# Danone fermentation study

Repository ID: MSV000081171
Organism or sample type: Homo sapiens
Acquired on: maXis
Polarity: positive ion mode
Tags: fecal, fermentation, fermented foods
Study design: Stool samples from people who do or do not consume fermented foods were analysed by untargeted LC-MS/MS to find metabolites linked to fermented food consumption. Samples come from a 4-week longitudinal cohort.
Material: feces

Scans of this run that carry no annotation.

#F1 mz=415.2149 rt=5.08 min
{"mass_to_charge": [119.086,415.220,135.080,281.131,120.091,189.114,227.129,377.277,133.067,297.143,397.315,121.099,397.219,413.297,127.047,321.654,225.152,83.042,94.070,399.329,167.072,377.226,287.216,279.175,171.097,306.214,413.258,129.057,139.073,145.104,159.114,309.277,395.287,398.276,168.099,174.009],
 "rel_int": [100,23,9,8,7,7,5,5,4,4,4,4,4,4,3,3,3,3,3,3,3,3,3,3,3,3,3,3,3,3,3,3,3,3,2,2]}

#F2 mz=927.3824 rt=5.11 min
{"mass_to_charge": [927.385,923.011,924.012,867.367,790.990,365.206,305.188,567.246,373.207,627.278,868.385,165.069,688.295,925.028,181.101,924.446,481.175,426.234,263.079,643.305,265.941,568.551,869.373,733.328,791.973,261.117,453.219,807.343,565.954,678.981,273.158,435.230,549.297,838.154,867.204,154.995],
 "rel_int": [100,40,17,15,12,9,9,7,6,6,6,6,6,6,6,5,5,5,5,5,5,5,5,4,4,4,4,4,4,4,4,4,4,4,4,4]}

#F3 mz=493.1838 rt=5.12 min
{"mass_to_charge": [493.185,491.245,491.279,334.103,490.285,491.123,149.100,309.163,149.061,318.177,136.939,223.111,392.029,123.122,309.199,475.318,175.111,241.205,337.163,473.302,460.210,97.063,107.085,137.085,203.081,221.169,253.148,225.143,303.207,123.041,236.099,395.304,235.180,79.022,105.018,131.074],
 "rel_int": [100,24,24,23,19,15,15,14,14,12,12,12,12,12,12,11,11,11,11,10,10,10,10,10,10,10,10,9,9,9,9,9,9,8,8,8]}

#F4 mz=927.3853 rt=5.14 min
{"mass_to_charge": [927.383,923.007,924.010,867.366,923.408,923.952,365.226,868.361,747.313,173.099,321.927,183.115,571.303,748.355,158.085,792.008,569.617,923.889,143.084,295.148,193.102,482.299,247.152,677.979,809.362,263.172,227.149,305.185,908.555,181.109,296.981,367.238,375.146,397.262,195.116,395.178],
 "rel_int": [100,50,21,17,8,8,8,7,7,6,6,6,6,6,5,5,5,5,5,5,5,5,5,5,5,5,4,4,4,4,4,4,4,4,4,4]}

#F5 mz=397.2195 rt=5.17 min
{"mass_to_charge": [397.220,379.289,395.159,127.076,81.070,395.246,223.128,307.672,209.071,181.135,209.128,211.051,335.180,161.133,163.111,395.286,295.221,243.213,261.046,363.250,381.264,109.102,151.079,190.057,281.114,361.212,125.059,130.077,149.060,217.165,310.200,94.074,185.060,203.178,128.114,293.229],
 "rel_int": [100,11,11,10,10,9,9,9,9,8,8,7,7,7,7,7,7,7,7,7,7,7,7,6,6,6,6,6,6,6,6,6,6,6,5,5]}

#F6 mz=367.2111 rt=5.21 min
{"mass_to_charge": [365.137,365.237,367.207,365.199,172.069,365.088,351.034,153.085,95.095,261.935,318.133,261.188,80.947,102.055,202.916,151.110,208.102,241.150,287.020,261.017,266.085,309.177],
 "rel_int": [100,15,13,5,4,3,3,3,3,2,2,2,2,2,2,2,2,2,2,2,2,2]}

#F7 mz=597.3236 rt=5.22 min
{"mass_to_charge": [597.327,595.306,595.350,594.338,235.090,337.102,155.010,581.330,581.362,294.123,409.739,580.351,287.176,355.184,441.211,437.735,593.800,371.222,401.226,541.310,234.927,395.280,461.562,563.619,580.416,595.414,464.076,525.205,309.012,340.101,539.986,117.991,175.133,321.236,578.287,173.114],
 "rel_int": [100,24,13,7,3,3,3,3,3,3,3,2,2,2,2,2,2,2,2,2,2,2,2,2,2,2,2,2,2,2,2,2,2,2,2,2]}

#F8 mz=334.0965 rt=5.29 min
{"mass_to_charge": [149.060,334.097,150.064,105.034,215.023,197.013],
 "rel_int": [100,20,13,9,3,2]}

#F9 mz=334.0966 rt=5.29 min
{"mass_to_charge": [149.060,334.097,150.063,105.034,215.023],
 "rel_int": [100,29,14,10,2]}

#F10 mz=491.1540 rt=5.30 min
{"mass_to_charge": [334.097,149.060,105.034,335.099,475.104,371.081,179.002,215.022,197.012,389.090,267.054,476.110,285.065,160.992,150.063],
 "rel_int": [100,19,9,8,7,5,5,5,4,3,3,3,3,2,2]}

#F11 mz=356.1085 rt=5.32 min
{"mass_to_charge": [149.060,356.108,105.034,337.203,285.065,197.013,291.239,150.065,123.082,135.083,232.143,172.814,329.099,348.187,267.065,311.080,301.133,86.104,275.208,339.259,93.068,163.117,167.107,189.159,217.145,289.004,229.093,318.263,212.112,277.251,354.234,208.059,263.184,317.157,320.060,77.038],
 "rel_int": [100,24,11,7,6,5,4,4,4,4,3,3,3,3,3,3,3,3,3,3,3,3,3,3,3,3,2,2,2,2,2,2,2,2,2,2]}

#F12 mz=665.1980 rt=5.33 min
{"mass_to_charge": [337.105,353.078,373.227,338.111,355.217,351.086,354.083,121.067,337.206,663.421,334.103,339.102,351.117,508.284,149.058,610.342,352.094,458.705,349.167,374.223,662.340,309.187,355.079,509.153,283.147,289.303,334.347,348.183,352.225,459.251,460.321,481.303,339.243,391.230,249.192,315.213],
 "rel_int": [100,45,37,24,13,10,9,6,6,6,5,5,4,4,4,4,4,3,3,3,3,3,3,3,3,3,3,3,3,3,3,3,3,3,2,2]}

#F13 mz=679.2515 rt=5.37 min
{"mass_to_charge": [365.136,337.106,366.140,338.108,677.444,365.236,367.127,363.215,339.115,163.077],
 "rel_int": [100,47,25,12,5,3,3,3,2,2]}

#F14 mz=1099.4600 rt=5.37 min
{"mass_to_charge": [1099.455,979.421,1039.413,1040.441,1095.516,338.107,799.339,157.086,739.315,680.313,560.287,183.109,358.225,859.357,920.529,919.426,146.113,980.414,999.569,329.191,171.040,451.238,948.264,1000.092,387.154,479.069,814.731,119.090,518.239,537.075,537.235,1097.663,195.893,221.128,561.009,278.158],
 "rel_int": [100,12,12,8,7,7,7,6,6,5,5,5,5,5,5,4,4,4,4,4,4,4,4,4,4,4,4,4,3,3,3,3,3,3,3,3]}

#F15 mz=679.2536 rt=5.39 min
{"mass_to_charge": [365.136,337.102,366.140,338.107,677.369,677.452,367.205,367.148,343.211,677.207,363.123,337.040,363.172,149.059],
 "rel_int": [100,53,32,15,5,5,4,3,3,2,2,2,2,2]}

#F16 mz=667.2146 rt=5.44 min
{"mass_to_charge": [337.105,338.109,337.236,353.101,339.250,233.078,664.342,338.236,373.229,339.116],
 "rel_int": [100,17,10,9,7,5,3,3,3,2]}

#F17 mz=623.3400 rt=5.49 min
{"mass_to_charge": [623.342,337.106,621.370,251.132,227.124,437.226,109.105,189.113,211.097,300.262,333.202,336.205,366.161,337.230,125.087,287.953,304.999,129.068,290.680,450.141,212.108,229.068,470.047,620.394,123.119,327.054,373.236,474.307,477.216,603.351,135.078,247.085,361.251,415.991,443.328,365.135],
 "rel_int": [100,14,13,6,6,6,5,5,5,4,4,4,4,4,4,4,4,4,4,4,4,4,4,4,3,3,3,3,3,3,3,3,3,3,3,3]}

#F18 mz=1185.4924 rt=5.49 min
{"mass_to_charge": [1185.489,1125.460,1065.451,1005.425,946.419,945.408,1126.466,190.176,765.345,289.158,355.209,877.828,296.162,825.367,1066.440,1183.645,130.072,157.113,443.282,1132.468,249.147,982.431,1006.453,168.095,1017.339,215.112,315.256,530.319,826.367,1068.947,649.395,1127.501,241.257,287.201,544.102,1005.830],
 "rel_int": [100,14,13,9,9,8,5,5,5,5,4,4,4,4,4,4,4,4,4,4,4,3,3,3,3,3,3,3,3,3,3,3,3,3,3,3]}

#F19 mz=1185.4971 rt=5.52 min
{"mass_to_charge": [1185.491,1126.484,1125.493,1125.453,1065.463,1005.412,1006.439,277.152,564.289,1007.437,765.344,705.350,1182.171,138.877,367.222,347.205,146.107,226.157,443.257,606.182,682.596,1181.594,321.166,1127.474,637.301,563.300,945.420,239.143,313.124,349.235,826.377,1066.445,261.075,660.355,1068.477,151.902],
 "rel_int": [100,15,14,13,13,7,7,6,6,5,5,5,5,5,5,4,4,4,4,4,4,4,4,4,4,4,4,4,4,4,4,4,4,4,4,3]}

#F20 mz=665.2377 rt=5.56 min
{"mass_to_charge": [351.121,337.104,338.109,352.124,663.428,353.221,353.124],
 "rel_int": [100,28,12,11,4,3,2]}

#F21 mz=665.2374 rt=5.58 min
{"mass_to_charge": [351.121,337.106,338.109,352.128,335.218,663.432,663.357,662.349],
 "rel_int": [100,54,16,13,4,3,3,2]}

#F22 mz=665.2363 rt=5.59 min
{"mass_to_charge": [351.121,337.105,352.123,338.107,353.125,335.124,337.065],
 "rel_int": [100,71,17,10,3,3,3]}

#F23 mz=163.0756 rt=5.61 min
{"mass_to_charge": [163.077,105.032,119.049,91.055,110.032,123.033],
 "rel_int": [100,51,16,7,5,5]}

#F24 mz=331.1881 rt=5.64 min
{"mass_to_charge": [149.060,331.187,150.061,119.050,163.077,149.036,280.256,105.039],
 "rel_int": [100,95,6,5,4,4,2,2]}

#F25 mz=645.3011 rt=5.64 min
{"mass_to_charge": [331.189,337.105,333.202,332.188,334.199,338.108,315.122,163.080,272.140,267.995,189.115,333.175,280.159,150.062,449.542,199.134,456.242,178.100,319.132,89.060,643.427,180.146,206.090,172.954,185.131,339.110,379.168,439.210,191.143,451.207,464.698,505.318,498.343,367.172,457.247,469.230],
 "rel_int": [100,65,38,12,11,10,9,8,7,7,7,7,6,6,6,6,5,5,5,5,5,5,5,5,5,5,5,5,4,4,4,4,4,4,4,4]}

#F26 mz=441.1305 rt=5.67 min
{"mass_to_charge": [441.132,439.303,141.093,233.154,343.232,297.224,311.187,135.054,193.124,300.136,137.129,282.239,424.149,83.079,423.204,143.089,163.075,121.062,264.084,309.205,421.006,277.889,195.065,267.196,303.193,303.237,368.180,439.250,184.073,223.134,267.065,276.131,346.095,148.121,215.055,389.090],
 "rel_int": [100,10,10,9,8,7,7,7,7,7,7,6,6,6,6,6,6,5,5,5,5,5,5,5,5,5,5,5,5,5,5,5,5,5,5,5]}

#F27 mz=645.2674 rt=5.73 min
{"mass_to_charge": [337.102,331.154,338.111,331.115,149.056,643.343,643.407,165.928,187.971,269.127,513.374,227.136,229.216,623.035,169.099,323.220,158.121,279.043,325.205,466.228,486.201,636.789,375.187,486.331,642.450,124.998,133.086,285.098,516.234,642.295,119.087,151.074,199.147,332.166,333.195,436.686],
 "rel_int": [100,93,31,15,14,12,9,9,9,9,9,8,8,8,8,8,7,7,7,7,7,7,7,7,7,7,7,7,7,7,7,7,7,7,7,7]}

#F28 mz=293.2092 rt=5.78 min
{"mass_to_charge": [293.208,112.084,141.126,159.073,154.941,113.061,182.051,215.183,277.085,93.070,161.142,291.156,250.880,81.037,283.794,164.037,249.120,95.086,193.161,203.138,238.108,191.177,119.086,208.072,261.105,153.132,205.194,261.146,127.075,231.090,268.892],
 "rel_int": [100,11,11,10,10,9,9,9,8,8,8,8,8,7,7,7,7,6,6,6,6,6,6,6,6,5,5,5,5,5,5]}

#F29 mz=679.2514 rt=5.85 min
{"mass_to_charge": [337.105,365.136,338.107,366.140,365.093,676.409,367.142,339.107,677.389],
 "rel_int": [100,68,23,15,5,4,4,2,2]}

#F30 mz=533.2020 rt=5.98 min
{"mass_to_charge": [362.129,163.075,503.138,105.033,363.133,399.112,149.061,164.079,521.151,504.142,215.024,197.012,301.109,364.124,400.118],
 "rel_int": [100,27,12,11,11,8,5,5,5,4,4,4,2,2,2]}

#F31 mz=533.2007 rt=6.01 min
{"mass_to_charge": [362.129,163.076,503.139,363.132,399.112,105.033,521.149,197.014,215.025,301.109,504.144,160.991,400.116,179.002,381.107],
 "rel_int": [100,14,14,10,8,8,6,4,4,4,3,2,2,2,2]}

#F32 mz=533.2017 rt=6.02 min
{"mass_to_charge": [362.128,163.075,503.139,105.033,363.131,301.110,364.122,399.107,504.142,521.151,215.026,197.015,179.002,164.080,522.147,400.117,531.369],
 "rel_int": [100,19,12,10,9,8,7,6,6,6,5,5,4,3,3,2,2]}

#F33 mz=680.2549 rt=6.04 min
{"mass_to_charge": [365.137,337.104,366.140,338.105,367.141,337.207,89.061,365.072],
 "rel_int": [100,29,27,7,3,3,2,2]}

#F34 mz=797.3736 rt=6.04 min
{"mass_to_charge": [793.973,455.226,793.474,365.136,794.474,794.972,453.321,366.138,133.083,794.039,87.047,795.486,456.231,229.079,89.062,454.320,795.377,381.234,105.061,336.228,767.994,124.090,175.089,789.132,389.184,102.065,145.107,490.290,245.131,793.371,147.118,423.200,450.309,282.111,287.153,304.160],
 "rel_int": [100,75,67,58,52,24,21,20,18,13,12,12,12,10,10,10,9,8,8,8,8,8,8,8,7,7,7,7,7,7,6,6,6,6,6,6]}

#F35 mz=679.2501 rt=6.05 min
{"mass_to_charge": [365.136,337.106,366.138,338.108,367.141],
 "rel_int": [100,30,20,5,3]}

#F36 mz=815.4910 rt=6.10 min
{"mass_to_charge": [815.487,813.011,813.514,89.060,133.086,365.141,177.113,471.149,291.232,407.206,247.206,451.225,265.165,221.136,122.070,812.485,248.205,811.538,121.064,804.502,188.104,87.044,199.128,219.122,232.133,366.143,144.076,495.247,805.000,166.091,773.443,163.110,772.441,743.392,287.147,335.256],
 "rel_int": [100,45,42,12,11,9,6,6,4,4,4,3,3,3,3,3,3,2,2,2,2,2,2,2,2,2,2,2,2,2,2,2,2,2,2,2]}

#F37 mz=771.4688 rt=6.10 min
{"mass_to_charge": [771.461,768.984,769.482,133.086,89.060,177.113,221.139,247.208,291.236,265.165,728.407,451.224,760.465,495.255,144.079,199.128,767.994,761.474,768.439,243.152,87.043,407.210,117.090,760.977,471.138,363.173,209.116,102.066,243.118,131.070,292.236,335.272,166.088,452.234,768.890,639.349],
 "rel_int": [100,43,31,11,11,9,7,6,4,4,4,4,4,4,3,3,3,3,3,3,3,3,3,2,2,2,2,2,2,2,2,2,2,2,2,2]}

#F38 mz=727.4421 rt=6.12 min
{"mass_to_charge": [727.437,724.962,725.461,133.086,177.113,89.060,221.139,291.233,247.206,716.442,716.947,265.166,87.044,199.125,131.070,724.429,243.152,451.231,254.147,165.090,175.097,155.100,166.091,85.100,717.451,407.208,495.257,188.106,149.096,309.195,365.144,102.069,178.115,723.984,292.237,355.227],
 "rel_int": [100,52,38,10,7,7,5,5,4,4,2,2,2,2,2,2,2,2,2,2,2,1,1,1,1,1,1,1,1,1,1,1,1,1,1,1]}

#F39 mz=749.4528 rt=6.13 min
{"mass_to_charge": [749.453,746.972,747.473,133.086,177.113,89.060,247.205,359.297,738.961,221.138,291.233,738.461,121.067,739.460,495.265,147.080,85.101,451.228,745.430,746.007,243.151,746.435,87.045,407.207,706.402,199.128,567.302,287.148,175.094,683.385,131.071,166.092,309.190,507.281,419.222,102.068],
 "rel_int": [100,45,41,11,5,5,5,4,4,3,3,3,3,2,2,2,2,2,2,2,2,2,2,2,2,2,1,1,1,1,1,1,1,1,1,1]}

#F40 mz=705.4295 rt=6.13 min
{"mass_to_charge": [705.425,702.946,703.450,365.136,89.060,133.086,177.112,221.140,247.207,694.441,121.065,291.233,694.936,366.139,199.124,144.077,243.153,85.100,265.165,451.228,87.044,407.199,155.101,702.413,232.134,124.081,703.349,147.081,375.204,131.069,127.148,495.253,209.118,702.852,175.098,317.246],
 "rel_int": [100,43,28,14,10,10,7,5,5,4,4,4,3,3,3,2,2,2,2,2,2,2,2,1,1,1,1,1,1,1,1,1,1,1,1,1]}
